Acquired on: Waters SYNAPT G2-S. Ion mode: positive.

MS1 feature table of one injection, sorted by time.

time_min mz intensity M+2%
15.08 782.4602 2.6e3 -
15.08 783.3284 2.5e3 -
15.08 581.2832 2.4e3 -
15.08 691.4840 1.7e3 -
15.15 769.5512 7.1e3 -
15.15 573.4850 6.2e3 -
15.15 802.4706 5.6e3 -
15.15 815.5312 5.0e3 -
15.15 726.6203 3.0e3 -
15.15 836.5189 3.0e3 -
15.23 754.4736 8.7e3 -
15.23 736.4863 5.3e3 -
15.23 841.5740 5.3e3 -
15.23 789.5381 4.9e3 -
15.23 789.5056 2.2e3 -
15.23 808.4722 1.9e3 -
15.29 810.5144 8.6e3 -
15.29 763.5907 4.5e3 -
15.29 841.5455 3.2e3 -
15.29 772.5607 2.1e3 -
15.29 705.5031 1.9e3 -
15.29 808.4827 1.8e3 -
15.38 785.4489 8.7e3 -
15.38 741.5221 8.6e3 -
15.38 441.2955 7.2e3 -
15.38 815.5599 6.5e3 -
15.38 230.2473 5.4e3 -
15.38 645.4802 3.8e3 -
15.38 457.2692 3.5e3 -
15.38 387.2859 2.9e3 -
15.38 781.4834 2.5e3 -
15.38 124.0870 2.3e3 -
15.44 499.1506 6.2e3 -
15.44 841.4961 5.9e3 -
15.44 785.4427 5.6e3 -
15.44 706.5326 4.2e3 -
15.44 619.4651 3.1e3 -
15.44 695.4581 3.0e3 -
15.44 593.2667 2.7e3 -
15.44 807.5077 2.5e3 -
